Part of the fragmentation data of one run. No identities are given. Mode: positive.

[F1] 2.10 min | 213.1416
mz,intensity
213.142,999
145.043,450
129.048,303
195.130,240
197.110,102
179.099,89
163.913,55
147.023,50
73.999,49
75.033,42
68.992,41

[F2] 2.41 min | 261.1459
mz,intensity
261.148,999
115.081,71
87.118,56

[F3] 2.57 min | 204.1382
mz,intensity
113.964,999
204.138,459
131.974,453
161.096,305
154.990,105
72.937,83
162.099,80
175.112,63
112.967,37
90.948,32

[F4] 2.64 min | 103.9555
mz,intensity
62.929,999
58.066,94
61.040,73
70.890,38

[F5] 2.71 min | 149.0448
mz,intensity
105.033,999
121.028,85
97.058,54
134.828,47
60.058,42

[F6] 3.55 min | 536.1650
mz,intensity
299.061,999
167.055,434
91.057,261
149.045,168
73.047,117
239.095,117
344.977,116
281.051,108
300.062,104
415.036,67
283.030,55
359.028,52
225.043,52
223.063,51
221.084,30

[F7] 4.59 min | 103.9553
mz,intensity
62.929,999
64.094,62
54.051,52

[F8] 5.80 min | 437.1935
mz,intensity
437.191,999
80.948,84
90.977,72
201.014,62
100.899,50
194.190,49
105.007,47
101.000,45
93.989,44
78.054,40
54.062,37
57.061,37

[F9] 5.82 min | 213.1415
mz,intensity
213.142,999
129.048,310
145.043,291
195.131,179
197.111,100
179.100,94
59.925,46

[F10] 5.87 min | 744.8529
mz,intensity
200.952,999
64.978,513
336.927,237
404.913,54
90.977,49
226.986,38

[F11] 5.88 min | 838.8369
mz,intensity
226.951,999
158.964,459
90.977,367
362.927,159
182.101,54
299.672,54
417.492,51
81.985,48

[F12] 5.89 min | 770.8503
mz,intensity
226.952,999
90.977,642
158.964,565
362.926,198
400.146,63
148.152,58

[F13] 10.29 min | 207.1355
mz,intensity
115.964,999
133.975,280
207.135,112
184.002,101
165.992,69
84.960,65
149.059,61
116.973,58
143.997,53
171.026,45

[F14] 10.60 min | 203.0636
mz,intensity
203.064,999
111.968,246
129.979,117
51.053,41
50.052,41

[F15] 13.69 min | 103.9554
mz,intensity
62.929,999
77.219,53
59.718,44
96.486,41
87.667,38
59.715,33

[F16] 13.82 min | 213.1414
mz,intensity
213.142,999
145.043,367
129.048,198
195.131,197
197.110,118
179.100,82
100.890,73
131.027,66
180.033,53

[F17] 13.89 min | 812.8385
mz,intensity
200.952,999
64.978,433
336.928,212
90.977,155
404.910,105
226.951,101
532.591,99
622.851,80
158.964,77
785.081,71
693.806,69
115.106,62

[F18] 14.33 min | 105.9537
mz,intensity
97.008,999
64.928,647
65.941,221
78.997,177
95.049,154
60.987,99
99.003,99
56.965,53
53.039,37

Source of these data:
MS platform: Q Exactive
Method: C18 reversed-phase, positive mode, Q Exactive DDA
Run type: blank
Project: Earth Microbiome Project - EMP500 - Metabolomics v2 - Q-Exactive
